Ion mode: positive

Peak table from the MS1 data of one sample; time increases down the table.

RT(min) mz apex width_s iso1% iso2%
16.30 528.554 1.9e1 3 - -
16.30 715.198 1.5e1 6 - -
16.31 592.577 7.1e1 5 - -
16.31 337.328 4.6e1 4 - -
16.31 540.546 4.4e1 3 - -
16.31 642.602 4.3e1 11 - -
16.31 146.981 4.1e1 12 - -
16.31 319.302 3.6e1 5 - -
16.31 619.606 3.3e1 5 - -
16.31 649.655 3.0e1 3 - -
16.31 103.958 3.0e1 22 - -
16.31 708.649 2.7e1 4 - -
16.31 141.965 2.2e1 4 - -
16.31 113.018 1.8e1 13 - -
16.31 519.468 1.8e1 5 - -
16.32 607.607 4.6e1 4 - -
16.32 182.964 3.0e1 4 - -
16.32 555.567 2.9e1 3 - -
16.32 507.452 1.7e1 3 - -
16.33 606.285 6.5e1 3 - -
16.33 610.628 5.4e1 5 - -
16.33 616.574 4.6e1 4 - -
16.33 535.504 3.2e1 10 - -
16.33 659.626 2.8e1 6 - -
16.33 445.331 2.4e1 5 - -
16.34 648.639 6.0e1 15 - -
16.34 549.510 3.3e1 5 - -
16.35 568.587 7.7e1 7 - -
16.35 576.552 6.1e1 4 - -
16.35 588.556 5.3e1 6 - -
16.35 648.655 5.2e1 5 - -
16.35 603.562 4.6e1 11 - -
16.35 609.609 4.3e1 6 - -
16.35 399.308 3.1e1 3 - -
16.35 698.651 2.6e1 6 - -
16.35 556.590 2.0e1 5 - -
16.35 424.356 1.5e1 6 - -
16.35 566.571 6.8e1 4 - -
16.35 636.645 6.4e1 6 - -
16.35 552.544 6.3e1 4 - -
16.35 139.989 4.8e1 19 - -
16.35 617.584 3.2e1 9 - -
16.35 525.523 2.8e1 11 - -
16.35 532.481 2.7e1 10 - -
16.35 710.673 2.2e1 4 - -
16.36 624.634 5.6e1 10 - -
16.36 565.545 4.5e1 13 - -
16.36 560.515 3.9e1 20 - -
16.36 587.529 2.7e1 6 - -
16.36 653.662 2.6e1 4 - -
16.36 651.672 2.5e1 5 - -
16.36 559.493 2.3e1 4 - -
16.36 533.492 2.2e1 8 - -
16.36 720.723 1.7e1 5 - -
16.37 582.597 6.9e1 24 - -
16.37 550.529 6.4e1 10 - -
16.37 579.568 5.1e1 10 - -
16.37 881.618 4.1e1 4 - -
16.37 563.534 3.9e1 24 - -
16.37 688.688 3.7e1 6 - -
16.37 598.617 3.2e1 4 - -
16.37 628.587 3.0e1 4 - -
16.37 523.501 2.9e1 15 - -
16.37 691.690 2.6e1 7 - -
16.37 639.659 2.5e1 5 - -
16.37 541.554 1.8e1 5 - -
16.38 634.627 6.9e1 25 - -
16.38 146.985 4.5e1 22 - -
16.38 567.557 4.3e1 6 - -
16.38 485.377 2.2e1 6 - -
16.38 570.478 2.1e1 5 - -
16.38 327.256 1.5e1 4 - -
16.39 524.522 5.0e1 3 - -
16.39 593.588 4.8e1 12 - -
16.39 406.337 4.4e1 12 - -
16.39 600.546 4.0e1 9 - -
16.39 680.712 2.7e1 7 - -
16.39 613.530 2.3e1 3 - -
16.39 511.504 2.1e1 3 - -
16.39 495.465 1.4e1 6 - -
16.40 604.577 7.5e1 12 - -
16.40 536.515 5.2e1 7 - -
16.40 664.669 4.8e1 28 - -
16.40 522.504 3.9e1 4 - -
16.40 686.659 2.6e1 9 - -
16.40 612.535 2.4e1 6 - -
16.40 339.347 2.1e1 8 - -
16.40 712.662 2.0e1 8 - -
16.40 380.337 1.5e1 3 - -
16.40 591.556 4.3e1 5 - -
16.40 586.520 3.1e1 4 - -
16.40 583.604 2.9e1 6 - -
16.40 832.643 2.4e1 3 - -
16.40 530.469 1.9e1 5 - -
16.41 618.592 6.1e1 33 - -
16.41 510.497 4.4e1 10 - -
16.41 692.685 3.6e1 2 - -
16.41 631.603 3.4e1 6 - -
16.41 443.341 3.0e1 12 - -
16.41 629.566 2.6e1 7 - -
16.41 661.640 2.5e1 4 - -
16.41 671.633 2.1e1 5 - -
16.41 482.478 2.0e1 4 - -
16.42 622.623 6.6e1 8 - -
16.42 582.590 6.4e1 6 - -
16.42 313.242 2.9e1 10 - -
16.42 546.497 2.8e1 8 - -
16.42 615.563 2.7e1 5 - -
16.42 703.546 1.8e1 7 - -
16.43 642.594 3.8e1 7 - -
16.43 609.632 3.2e1 4 - -
16.43 635.626 3.2e1 5 - -
16.43 561.511 2.7e1 4 - -
16.43 136.021 2.4e1 11 - -
16.43 450.405 2.0e1 3 - -
16.43 705.542 1.8e1 5 - -
16.44 336.323 4.9e1 4 - -
16.44 540.546 4.6e1 5 - -
16.44 553.554 3.5e1 6 - -
16.44 788.618 3.4e1 4 - -
16.44 556.581 2.3e1 5 - -
16.44 111.521 2.1e1 6 - -
16.44 494.464 2.1e1 9 - -
16.44 509.490 1.7e1 4 - -
16.45 564.545 6.9e1 10 - -
16.45 793.569 5.0e1 5 - -
16.45 182.194 3.7e1 11 - -
16.45 520.489 2.8e1 6 - -
16.45 643.570 2.6e1 7 - -
16.46 338.347 6.3e1 8 - -
16.46 636.653 5.7e1 5 - -
16.46 607.595 4.4e1 9 - -
16.46 587.520 2.6e1 11 - -
16.46 638.642 4.4e1 5 - -
16.46 445.319 3.8e1 5 - -
16.46 539.526 3.7e1 7 - -
16.46 171.154 1.5e1 7 - -
16.47 636.644 6.1e1 12 - -
16.47 744.591 4.6e1 5 - -
16.47 749.545 4.3e1 5 - -
16.47 652.665 4.2e1 7 - -
16.47 600.558 3.8e1 6 - -
16.47 627.572 2.7e1 5 - -
16.47 528.551 2.0e1 4 - -
16.48 548.520 4.8e1 12 - -
16.48 660.640 4.7e1 5 - -
16.48 680.687 3.6e1 9 - -
16.48 581.592 3.6e1 2 - -
16.48 643.588 2.9e1 5 - -
16.48 665.674 2.5e1 4 - -
16.48 518.456 2.4e1 4 - -
16.48 149.026 1.7e1 7 - -
16.49 552.547 6.7e1 15 - -
16.49 590.560 6.1e1 20 - -
16.49 622.636 5.3e1 7 - -
16.49 646.624 5.1e1 12 - -
16.50 610.620 5.7e1 4 - -
16.50 813.515 5.6e1 4 45 -
16.50 650.654 5.0e1 4 - -
16.50 591.556 4.4e1 5 - -
16.50 751.519 2.6e1 6 - -
16.50 313.238 2.5e1 4 - -
16.50 570.476 2.0e1 4 - -
16.51 705.517 6.8e1 6 32 -
16.51 658.613 4.8e1 7 - -
16.51 520.489 2.8e1 6 - -
16.51 649.639 2.6e1 4 - -
16.51 740.691 1.8e1 6 - -
16.51 568.591 5.7e1 8 - -
16.51 670.618 3.0e1 5 - -
16.51 626.567 3.0e1 6 - -
16.51 555.569 2.5e1 10 - -
16.51 518.472 2.4e1 5 - -
16.52 182.191 4.4e1 17 - -
16.52 496.478 2.5e1 4 - -
16.53 538.531 6.0e1 12 - -
16.53 597.611 2.9e1 4 - -
16.53 466.420 1.6e1 4 - -
16.53 140.995 1.5e1 5 - -
16.54 656.554 7.2e1 4 - -
16.54 662.659 4.6e1 6 - -
16.54 565.541 3.4e1 11 - -
16.54 589.537 3.2e1 4 - -
16.54 520.479 2.8e1 6 - -
16.55 588.551 4.8e1 7 - -
16.55 537.510 3.3e1 11 - -
16.55 645.617 2.6e1 7 - -
16.55 662.497 2.2e1 3 - -
16.55 694.471 1.7e1 3 - -
16.56 184.992 2.2e1 5 - -
16.57 616.572 5.9e1 8 - -
16.57 593.585 4.8e1 10 - -
16.57 652.671 4.0e1 5 - -
16.57 619.593 3.5e1 3 - -
16.57 508.493 2.8e1 7 - -
16.57 610.190 7.3e1 9 57 -
16.57 690.677 4.8e1 9 - -
16.57 630.601 4.8e1 7 - -
16.57 579.574 4.8e1 10 - -
16.57 638.659 4.7e1 6 43 -
16.57 688.679 3.7e1 4 - -
16.57 586.533 3.5e1 5 - -
16.57 313.237 3.3e1 15 - -
16.58 338.340 5.2e1 4 - -
16.58 678.684 4.9e1 23 - -
16.58 602.567 4.8e1 8 - -
16.58 597.621 3.0e1 6 - -
16.58 626.208 1.8e1 4 - -
16.58 528.549 1.7e1 5 - -
16.58 715.688 1.7e1 4 - -
16.58 407.344 1.6e1 3 - -
16.59 660.631 4.5e1 6 - -
16.59 649.619 4.5e1 5 - -
16.59 621.607 3.7e1 9 - -
16.59 399.306 2.8e1 9 - -
16.59 668.634 2.7e1 5 - -
16.59 586.518 2.5e1 5 - -
16.59 496.495 2.3e1 7 - -
16.59 143.958 2.2e1 8 - -
16.59 696.643 1.9e1 5 - -
16.59 717.707 1.5e1 5 - -
16.60 595.602 3.6e1 7 - -
16.60 401.289 3.5e1 10 - -
16.60 637.655 3.2e1 4 - -
16.60 556.578 2.9e1 13 - -
16.60 445.314 2.8e1 5 - -
16.60 504.454 1.6e1 4 - -
16.61 644.605 4.0e1 6 - -
16.61 672.634 3.6e1 10 - -
16.61 628.575 3.6e1 8 - -
16.61 674.668 3.1e1 9 - -
16.61 102.130 3.1e1 10 - -
16.62 648.646 6.2e1 7 - -
16.62 616.582 4.9e1 6 - -
16.62 605.574 4.0e1 6 - -
16.62 563.538 3.6e1 7 - -
16.62 651.651 2.7e1 5 - -
16.62 622.626 6.5e1 4 - -
16.62 582.592 6.0e1 9 52 -
16.62 578.559 6.0e1 4 - -
16.62 646.630 4.7e1 6 - -
16.62 485.389 3.2e1 6 - -
16.62 629.571 3.1e1 6 - -
16.62 526.539 2.9e1 7 - -
16.62 683.628 2.2e1 3 - -
16.62 573.510 2.1e1 5 - -
16.62 528.423 2.0e1 6 - -
16.63 660.645 5.0e1 14 - -
16.63 146.983 4.5e1 23 - -
16.63 540.540 3.7e1 5 - -
16.63 574.528 3.5e1 5 - -
16.63 684.656 3.4e1 5 - -
16.63 686.655 3.0e1 5 - -
16.63 706.720 2.3e1 4 - -
16.63 341.271 2.2e1 4 - -
16.64 550.530 5.6e1 9 - -
16.64 548.518 4.4e1 11 - -
16.64 593.582 4.3e1 4 - -
16.64 570.603 2.5e1 7 - -
16.64 518.463 2.0e1 4 - -
16.64 452.407 1.4e1 4 - -
16.65 357.265 4.4e1 10 - -
16.65 555.578 1.7e1 7 - -
16.66 607.597 4.2e1 4 - -
16.66 672.642 3.6e1 9 - -
16.67 167.036 7.1e1 4 - -
16.67 436.349 6.0e1 4 - -
16.67 662.662 4.9e1 6 - -
16.67 602.561 4.8e1 4 - -
16.67 676.673 3.5e1 3 - -
16.67 445.323 3.3e1 7 - -
16.68 429.243 7.5e1 3 - -
16.68 535.493 3.1e1 6 - -
16.68 546.503 2.4e1 6 - -
16.68 577.545 4.0e1 15 - -
16.68 424.374 2.0e1 6 - -
16.68 558.500 1.9e1 4 - -
16.69 533.476 2.1e1 7 - -
16.69 481.449 1.5e1 6 - -
16.69 665.450 1.4e1 4 - -
16.70 338.344 5.5e1 9 - -
16.70 581.574 4.8e1 4 - -
16.70 554.567 4.7e1 6 - -
16.70 644.614 4.4e1 3 - -
16.70 600.534 4.3e1 6 - -
16.70 603.558 3.9e1 5 - -
16.70 649.643 3.7e1 9 - -
16.70 443.325 2.2e1 4 - -
16.70 512.521 2.1e1 3 - -
16.71 538.532 5.3e1 11 - -
16.71 590.567 5.1e1 6 - -
16.71 565.553 4.1e1 10 - -
16.71 623.622 3.7e1 6 - -
16.71 609.622 3.4e1 2 - -
16.71 658.631 3.4e1 4 - -
16.71 663.664 2.7e1 5 - -
16.71 559.492 2.3e1 7 - -
16.71 482.471 2.0e1 3 - -
16.71 691.704 2.0e1 6 - -
16.71 544.478 1.8e1 5 - -
16.71 575.402 1.4e1 6 - -
16.72 578.564 7.0e1 6 - -
16.72 588.544 5.1e1 7 - -
16.72 217.105 2.5e1 5 - -
16.72 698.654 2.2e1 4 - -
16.73 594.591 6.9e1 7 - -
16.73 182.191 5.4e1 12 - -
16.73 551.518 4.1e1 5 - -
16.73 615.560 3.8e1 11 - -
16.73 549.511 3.3e1 8 - -
16.73 631.583 2.9e1 5 - -
16.73 327.254 2.3e1 6 - -
16.73 624.642 5.0e1 10 - -
16.73 596.617 4.8e1 6 - -
16.73 593.584 3.6e1 4 - -
16.73 647.615 3.2e1 4 - -
16.73 508.480 2.8e1 6 - -
16.74 604.584 6.5e1 25 - -
16.74 666.672 4.3e1 3 - -
16.74 532.475 3.0e1 4 - -
16.74 494.463 2.3e1 5 - -
16.74 533.484 1.8e1 5 - -
16.74 687.662 1.5e1 4 - -
16.75 510.500 3.9e1 8 - -
16.75 684.632 3.1e1 3 - -
16.76 630.590 5.5e1 8 - -
16.76 610.622 4.8e1 10 - -
16.77 576.551 5.4e1 5 - -
16.78 605.570 4.4e1 11 - -
16.78 617.568 4.2e1 5 - -
16.78 585.513 2.4e1 8 - -
16.78 653.563 1.9e1 3 - -
16.78 136.024 1.6e1 19 - -
16.79 622.625 7.0e1 6 - -
16.79 590.561 6.0e1 9 - -
16.79 357.265 4.3e1 3 - -
16.79 633.614 4.1e1 4 - -
16.79 498.498 2.4e1 5 - -
16.79 452.415 1.5e1 6 - -
16.79 648.643 5.5e1 7 - -
16.79 536.520 4.2e1 8 - -
16.79 702.678 3.2e1 3 - -
16.79 625.650 2.4e1 6 - -
16.79 731.686 1.5e1 4 - -
16.80 562.536 6.1e1 8 - -
16.80 338.345 4.9e1 5 - -
16.80 614.539 4.2e1 4 - -
16.80 540.553 4.1e1 3 47 -
16.80 535.500 3.1e1 7 - -
16.80 647.623 2.8e1 4 - -
16.80 613.547 2.7e1 7 - -
16.80 597.617 2.6e1 7 - -
16.80 519.469 1.8e1 5 - -
16.80 487.370 1.6e1 4 - -
16.81 589.532 3.8e1 10 - -
16.81 661.629 2.9e1 4 - -
16.81 511.506 2.1e1 7 - -
16.82 582.594 6.4e1 14 - -
16.82 550.541 5.6e1 11 - -
16.82 583.590 3.7e1 8 - -
16.82 633.598 3.5e1 7 - -
16.82 575.535 3.3e1 4 - -
16.82 611.620 3.2e1 6 - -
16.82 572.488 3.0e1 4 - -
16.82 686.666 2.8e1 2 - -
16.82 705.530 2.0e1 4 - -
16.83 636.641 6.2e1 8 - -
16.83 591.560 5.1e1 12 - -
16.83 674.663 4.3e1 13 - -
16.83 603.562 3.7e1 6 - -
16.83 729.656 2.5e1 5 - -
16.83 625.533 2.2e1 3 - -
16.84 608.610 7.7e1 9 - -
16.84 538.538 6.0e1 13 - -
16.84 552.551 5.8e1 6 - -
16.84 646.624 5.6e1 15 - -
16.84 621.611 4.4e1 4 - -
16.84 560.505 4.1e1 3 - -
16.84 690.677 3.8e1 4 - -
16.84 635.623 3.5e1 7 - -
16.84 719.547 2.7e1 5 - -
16.84 746.574 2.1e1 3 - -
16.84 407.341 1.6e1 3 - -
16.84 564.557 5.2e1 6 - -
16.84 574.532 4.6e1 21 - -
16.84 601.530 3.5e1 4 - -
16.84 577.557 3.3e1 5 - -
16.85 557.097 7.3e1 5 57 -
16.85 519.141 5.9e1 4 - -
16.85 552.187 4.8e1 4 - -
16.85 522.499 3.4e1 8 - -
16.85 704.708 3.1e1 8 - -
16.85 520.488 2.9e1 4 - -
16.85 521.476 2.9e1 3 - -
16.85 441.330 2.5e1 4 - -
16.85 671.614 2.4e1 9 - -
16.86 634.631 7.3e1 6 - -
16.86 564.204 6.7e1 3 - -
16.86 664.672 4.9e1 9 - -
16.86 616.570 4.9e1 11 - -
